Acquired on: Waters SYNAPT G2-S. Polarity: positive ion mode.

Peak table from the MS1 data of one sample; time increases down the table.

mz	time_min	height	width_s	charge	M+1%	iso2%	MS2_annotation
195.113	1.94	1.1e4	21	-	-	-
245.097	1.94	9.2e3	21	-	-	-
255.084	1.94	9.1e3	26	-	-	-
160.076	1.94	8.3e3	26	-	-	-
269.149	1.94	6.9e3	34	-	-	-
213.123	1.94	6.9e3	21	-	-	-
156.077	1.94	6.7e3	24	-	-	-
243.084	1.94	6.5e3	26	-	-	-
267.133	1.94	5.8e3	21	-	-	-
197.092	1.94	4.7e3	21	-	-	-
330.165	1.94	3.8e3	16	-	-	-
316.175	2.00	1.6e5	12	-	-	-
162.055	2.00	1.1e5	17	1	8	-	C9H8NO2+
319.136	2.00	6.7e4	16	-	-	-
385.146	2.00	5.7e4	26	1	16	-
399.125	2.00	4.3e4	21	1	19	-
235.108	2.00	3.5e4	17	-	-	-
136.061	2.00	3.5e4	12	-	-	-
281.149	2.00	2.5e4	29	-	-	-
259.115	2.00	1.2e4	12	-	-	-
196.096	2.00	1.2e4	21	-	-	-
286.139	2.00	9.0e3	26	-	-	-
326.132	2.00	8.4e3	16	-	-	-
299.161	2.00	6.2e3	41	-	-	-
211.108	2.00	6.1e3	26	-	-	-
238.106	2.00	5.9e3	33	-	-	-
134.060	2.00	5.7e3	29	-	-	-
137.060	2.00	5.7e3	43	-	-	-
335.114	2.00	5.2e3	24	-	-	-
128.071	2.00	5.0e3	16	-	-	-
198.112	2.00	4.7e3	16	-	-	-
167.070	2.00	4.3e3	34	-	-	-
270.133	2.00	4.1e3	17	-	-	-
317.120	2.06	1.1e5	12	-	-	-
211.058	2.06	8.2e4	12	-	-	-
288.180	2.06	5.4e4	12	-	-	-
295.128	2.06	2.8e4	16	-	-	-
180.100	2.06	2.4e4	16	-	-	-
222.074	2.06	2.4e4	21	-	-	-
197.129	2.06	2.0e4	16	-	-	-
134.097	2.06	1.4e4	24	-	-	-
427.156	2.06	1.1e4	16	1	24	-
153.055	2.06	1.1e4	16	-	-	-
338.086	2.06	8.9e3	34	-	-	-
387.161	2.06	8.2e3	21	-	-	-
295.114	2.06	8.0e3	12	-	-	-
165.054	2.06	5.9e3	16	-	-	-
152.033	2.06	5.5e3	26	-	-	-
179.070	2.06	5.1e3	24	-	-	-
204.064	2.06	5.0e3	29	-	-	-
195.064	2.06	4.7e3	21	-	-	-
252.084	2.06	4.3e3	12	-	-	-
127.039	2.06	3.9e3	33	-	-	-
263.139	2.14	1.7e4	17	-	-	-
391.156	2.14	1.4e4	17	-	-	-
320.120	2.14	1.1e4	16	-	-	-
254.100	2.14	9.7e3	41	-	-	-
423.125	2.14	9.4e3	17	-	-	-
116.071	2.14	8.4e3	34	-	-	-
327.141	2.14	7.1e3	21	-	-	-
425.141	2.14	6.8e3	17	-	-	-
225.074	2.14	6.5e3	33	-	-	-
429.171	2.14	5.6e3	41	-	-	-
311.146	2.14	5.4e3	13	-	-	-
147.044	2.14	5.0e3	42	-	-	-
192.066	2.14	4.9e3	50	-	-	-
467.187	2.14	4.9e3	17	-	-	-
105.070	2.14	4.3e3	24	-	-	-
249.111	2.14	4.2e3	46	-	-	-
357.116	2.14	4.0e3	26	-	-	-
251.126	2.14	3.8e3	46	-	-	-
330.191	2.20	8.5e4	17	-	-	-
395.094	2.20	3.3e4	22	1	17	-
245.092	2.20	2.7e4	13	-	-	-
439.156	2.20	2.2e4	26	1	18	-
263.102	2.20	2.1e4	29	-	-	-
203.082	2.20	1.7e4	17	-	-	-
255.102	2.20	1.4e4	17	-	-	-
342.190	2.20	1.4e4	29	-	-	-
381.115	2.20	1.2e4	17	-	-	-
219.063	2.20	1.1e4	22	-	-	-
156.102	2.20	8.3e3	22	-	-	-
223.133	2.20	7.7e3	29	-	-	-
181.085	2.20	7.6e3	17	-	-	-
133.103	2.20	6.5e3	29	-	-	-
209.115	2.20	6.4e3	29	-	-	-
313.124	2.20	5.5e3	26	-	-	-
251.087	2.20	5.2e3	21	-	-	-
163.075	2.20	5.1e3	26	-	-	-
427.192	2.20	5.0e3	50	-	-	-
149.096	2.20	4.9e3	63	-	-	-
135.081	2.20	4.7e3	17	-	-	-
205.122	2.20	4.5e3	29	-	-	-
379.098	2.20	4.0e3	21	-	-	-
130.050	2.29	1.7e6	13	-	-	-
265.117	2.29	1.1e6	13	1	12	1
248.092	2.29	3.0e5	17	-	-	-
136.076	2.29	2.5e5	13	-	-	-
129.066	2.29	2.2e5	13	-	-	-
247.107	2.29	1.8e5	22	-	-	-
147.077	2.29	1.1e5	13	-	-	-
219.113	2.29	5.4e4	22	-	-	-
220.097	2.29	3.9e4	22	-	-	-
340.175	2.29	2.1e4	17	-	-	-
300.180	2.29	2.0e4	12	-	-	-
340.102	2.29	5.3e3	29	-	-	-
118.065	2.35	2.0e5	13	-	-	-
243.134	2.35	4.2e4	21	-	-	-
279.133	2.35	1.8e4	24	-	-	-
397.109	2.35	1.7e4	21	-	-	-
123.044	2.35	1.6e4	50	-	-	-
425.177	2.35	1.2e4	38	1	22	-
237.123	2.35	1.2e4	26	-	-	-
251.138	2.35	1.0e4	45	-	-	-
225.123	2.35	9.1e3	29	-	-	-
199.096	2.35	6.9e3	21	-	-	-
221.078	2.35	6.3e3	21	-	-	-
301.117	2.35	5.1e3	38	-	-	-
353.157	2.35	4.4e3	41	-	-	-
130.066	2.43	9.4e4	16	-	-	-
285.130	2.43	4.3e4	24	-	-	-
206.079	2.43	4.0e4	21	-	-	-
431.220	2.43	3.0e4	16	-	-	-
158.060	2.43	1.9e4	29	-	-	-
229.104	2.43	1.7e4	29	-	-	-
316.211	2.43	1.6e4	16	-	-	-
177.055	2.43	1.1e4	26	-	-	-
270.076	2.43	7.3e3	29	-	-	-
385.110	2.43	6.5e3	17	-	-	-
326.195	2.43	5.8e3	24	-	-	-
309.083	2.43	5.4e3	21	-	-	-
280.118	2.43	5.4e3	33	-	-	-
371.130	2.43	4.8e3	43	-	-	-
209.079	2.43	4.1e3	26	-	-	-
283.115	2.49	1.4e5	21	-	-	-
302.196	2.49	1.1e5	17	1	16	-
146.060	2.49	2.9e4	12	-	-	-
152.071	2.49	1.2e4	34	-	-	-
309.131	2.49	8.2e3	33	1	22	-
441.171	2.49	6.7e3	38	-	-	-
428.191	2.49	6.6e3	21	-	-	-
345.152	2.49	5.9e3	17	-	-	-
174.054	2.49	4.6e3	33	-	-	-
351.146	2.49	4.5e3	17	-	-	-
469.202	2.49	4.0e3	25	-	-	-
411.161	2.55	7.5e4	16	-	-	-
239.089	2.55	4.3e4	16	-	-	-
260.185	2.55	3.3e4	12	-	-	-
136.076	2.55	2.3e4	16	-	-	-
371.167	2.55	2.0e4	29	-	-	-
135.044	2.55	1.8e4	21	-	-	-
367.136	2.55	1.6e4	12	-	-	-
235.131	2.55	1.5e4	20	-	-	-
269.136	2.55	7.7e3	20	-	-	-
196.094	2.55	6.6e3	29	-	-	-
135.117	2.55	6.1e3	16	-	-	-
263.089	2.55	5.5e3	16	-	-	-
191.105	2.55	4.9e3	16	-	-	-
379.171	2.55	4.6e3	25	-	-	-
130.050	2.63	4.6e4	17	-	-	-
369.151	2.63	4.2e4	17	-	-	-
344.206	2.63	3.6e4	17	1	22	-
225.110	2.63	3.3e4	25	-	-	-
328.211	2.63	2.8e4	20	1	17	-
350.086	2.63	1.7e4	21	-	-	-
383.130	2.63	1.6e4	44	1	24	-
266.102	2.63	1.2e4	25	-	-	-
471.218	2.63	8.2e3	17	-	-	-
373.146	2.63	7.8e3	17	-	-	-
337.174	2.63	6.3e3	22	-	-	-
346.130	2.63	5.4e3	38	-	-	-
211.144	2.63	4.2e3	42	-	-	-
374.084	2.69	2.2e5	13	-	-	-
319.126	2.69	1.2e5	46	-	-	-
130.065	2.69	8.6e4	17	1	10	-
235.169	2.69	5.7e4	12	-	-	-
451.193	2.69	3.9e4	12	1	20	-
199.021	2.69	2.3e4	17	-	-	-
423.161	2.69	1.8e4	29	1	20	-
177.128	2.69	1.8e4	17	-	-	-
387.125	2.69	1.7e4	17	-	-	-
297.144	2.69	1.7e4	37	-	-	-
272.085	2.69	1.5e4	29	-	-	-
429.211	2.69	1.5e4	17	-	-	-
411.200	2.69	1.3e4	17	-	-	-
223.094	2.69	1.2e4	17	1	16	-
177.055	2.69	6.7e3	22	-	-	-
211.094	2.69	6.4e3	13	-	-	-
119.086	2.69	4.7e3	29	-	-	-
207.138	2.69	4.2e3	33	-	-	-
237.073	2.77	5.0e4	12	-	-	-
347.158	2.77	9.5e3	17	-	-	-
217.159	2.77	9.1e3	17	-	-	-
164.071	2.77	5.7e3	24	-	-	-
421.146	2.83	6.3e3	29	-	-	-
279.131	2.91	1.7e5	16	-	-	-
257.149	2.91	1.7e5	16	-	-	-	C12H21N2O4+
240.123	2.91	2.1e4	20	-	-	-
137.060	2.91	1.8e4	16	-	-	-
166.086	2.91	1.0e4	16	-	-	-
